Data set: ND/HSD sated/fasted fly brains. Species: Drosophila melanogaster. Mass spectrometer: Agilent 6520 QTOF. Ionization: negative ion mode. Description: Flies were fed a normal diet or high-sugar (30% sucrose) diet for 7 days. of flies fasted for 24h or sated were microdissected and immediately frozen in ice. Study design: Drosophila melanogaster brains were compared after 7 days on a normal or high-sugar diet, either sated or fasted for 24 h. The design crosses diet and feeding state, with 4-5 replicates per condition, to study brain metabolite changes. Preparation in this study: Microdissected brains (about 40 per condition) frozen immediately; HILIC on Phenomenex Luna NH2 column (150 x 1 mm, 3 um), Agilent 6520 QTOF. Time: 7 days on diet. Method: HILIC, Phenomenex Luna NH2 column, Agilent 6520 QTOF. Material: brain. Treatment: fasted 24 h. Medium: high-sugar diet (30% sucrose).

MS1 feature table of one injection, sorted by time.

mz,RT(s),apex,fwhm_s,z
233.046,184,9.3e2,14,-
235.180,185,1.7e3,25,-
725.502,185,8.1e2,18,-
352.859,185,7.1e2,7,-
194.940,186,1.7e3,43,-
709.528,186,1.1e3,16,-
285.047,187,1.0e3,39,-
688.775,187,6.8e2,7,-
609.383,188,8.4e2,10,-
155.946,189,1.5e3,25,-
115.074,189,7.2e2,13,-
681.495,190,1.6e3,12,1
326.107,190,1.3e3,12,-
969.000,190,8.3e2,37,-
134.972,190,6.8e2,21,-
168.962,190,6.7e2,12,-
156.946,191,1.1e3,78,-
261.061,191,1.0e3,5,-
718.537,191,1.0e3,18,-
908.048,191,6.7e2,25,-
881.024,191,6.4e2,116,-
326.110,192,1.2e3,33,-
388.815,192,7.0e2,44,-
697.471,192,6.9e2,16,-
285.044,193,1.2e3,30,-
352.854,193,7.8e2,21,-
233.043,194,8.0e2,9,-
208.070,195,1.6e3,57,-
703.542,195,1.6e3,21,1
653.467,195,8.1e2,11,-
270.880,196,1.3e3,43,-
192.903,196,1.2e3,35,-
964.772,196,7.9e2,19,-
304.062,196,7.1e2,17,-
709.520,196,6.8e2,8,-
527.302,197,1.1e3,7,-
310.901,197,6.4e2,14,-
112.984,197,6.4e2,31,-
603.451,198,1.5e3,12,1
302.065,199,1.7e3,20,-
794.010,199,1.0e3,8,-
675.506,199,9.8e2,9,-
988.769,199,7.1e2,16,1
737.502,199,7.1e2,9,-
806.228,199,6.8e2,8,-
677.523,200,1.3e3,14,1
494.361,201,1.4e3,13,1
686.518,201,1.3e3,18,-
210.916,201,1.3e3,10,-
596.333,201,1.2e3,12,-
649.495,201,1.0e3,12,-
992.803,201,7.1e2,16,-
261.056,201,6.7e2,12,-
232.923,202,1.8e3,50,-
649.490,202,1.1e3,12,-
600.517,202,7.1e2,28,-
327.264,202,6.7e2,13,-
966.786,203,8.4e2,16,-
990.789,203,7.4e2,18,-
508.336,204,9.0e2,14,-
727.991,204,7.1e2,74,-
176.983,205,9.5e2,49,-
814.586,205,8.3e2,14,-
737.594,206,9.3e2,16,-
615.533,207,8.2e2,11,-
233.047,207,6.6e2,5,-
794.004,208,6.7e2,8,-
261.058,209,9.5e2,21,-
489.283,209,7.6e2,6,-
538.263,209,7.5e2,14,-
199.170,210,1.1e3,19,-
621.572,210,6.7e2,10,-
836.422,210,6.7e2,13,1
500.275,211,1.9e3,14,1
232.926,211,1.8e3,15,-
129.093,211,7.4e2,28,-
282.253,211,7.3e2,9,-
713.497,212,1.6e3,45,-
210.917,212,1.2e3,7,-
502.291,212,1.1e3,14,-
215.035,212,9.4e2,5,-
516.251,212,8.9e2,15,1
760.546,212,8.5e2,15,1
536.251,212,8.4e2,10,-
737.496,212,6.6e2,32,-
794.511,213,1.1e3,11,1
816.570,214,7.8e2,56,-
435.083,214,6.8e2,16,-
280.258,215,1.6e3,17,-
249.030,215,1.2e3,16,-
776.536,215,1.1e3,15,1
794.499,215,9.5e2,9,1
818.578,215,8.1e2,22,-
196.037,216,1.1e3,12,-
514.238,216,8.8e2,14,-
194.080,216,7.1e2,10,-
576.246,216,6.7e2,11,-
356.135,217,1.6e3,46,-
768.534,217,1.5e3,16,-
194.936,217,1.3e3,21,-
